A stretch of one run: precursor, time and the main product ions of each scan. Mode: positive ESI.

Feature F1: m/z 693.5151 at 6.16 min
<peaks>
184.073   523
185.078   88
550.489   266
551.494   186
552.496   1000
578.520   40
691.346   22
</peaks>

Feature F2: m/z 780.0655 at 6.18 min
<peaks>
146.982   45
184.073   323
575.502   88
591.533   1000
597.486   342
639.535   138
721.471   599
721.556   133
722.562   370
763.548   80
</peaks>

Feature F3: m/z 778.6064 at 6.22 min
<peaks>
184.072   347
591.525   37
592.534   79
593.540   451
623.500   71
637.517   458
720.551   1000
</peaks>

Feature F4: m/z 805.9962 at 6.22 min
<peaks>
184.073   358
185.075   48
601.521   53
623.496   219
746.565   70
747.493   239
747.572   1000
748.572   743
784.582   56
785.583   72
</peaks>

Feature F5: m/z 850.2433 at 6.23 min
<peaks>
184.072   58
355.072   92
371.101   68
577.520   89
651.530   1000
665.546   149
763.468   56
768.544   241
792.587   473
850.250   196
</peaks>

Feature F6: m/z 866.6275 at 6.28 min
<peaks>
184.073   144
681.578   24
808.586   1000
866.629   599
</peaks>

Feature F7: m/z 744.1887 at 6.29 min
<peaks>
184.072   264
314.274   40
315.278   51
316.280   34
575.506   244
600.512   82
601.510   383
602.512   318
603.515   1000
701.457   30
</peaks>

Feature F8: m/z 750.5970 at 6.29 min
<peaks>
184.073   414
186.077   187
361.272   341
362.276   539
363.279   340
388.261   215
389.265   373
390.270   242
565.518   788
609.520   1000
</peaks>

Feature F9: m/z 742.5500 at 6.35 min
<peaks>
184.073   66
313.274   28
314.279   39
599.500   68
600.506   102
601.513   1000
742.541   989
</peaks>

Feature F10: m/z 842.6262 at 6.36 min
<peaks>
184.074   156
657.571   9
784.585   208
839.935   6
842.627   1000
</peaks>

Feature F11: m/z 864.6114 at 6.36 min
<peaks>
184.072   35
341.307   47
457.202   27
679.567   1000
681.545   95
761.433   79
804.485   313
805.531   66
806.610   232
</peaks>

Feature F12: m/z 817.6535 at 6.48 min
<peaks>
184.073   472
632.564   104
676.539   69
734.569   1000
757.549   42
760.590   67
</peaks>

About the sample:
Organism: Mus musculus
Study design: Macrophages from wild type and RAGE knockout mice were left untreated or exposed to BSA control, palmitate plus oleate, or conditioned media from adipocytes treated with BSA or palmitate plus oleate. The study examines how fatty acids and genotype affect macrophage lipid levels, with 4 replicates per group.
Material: macrophages
Treatment: adipocyte conditioned medium, BSA
Genotype: wild type
Method: QTOF positive mode
Project: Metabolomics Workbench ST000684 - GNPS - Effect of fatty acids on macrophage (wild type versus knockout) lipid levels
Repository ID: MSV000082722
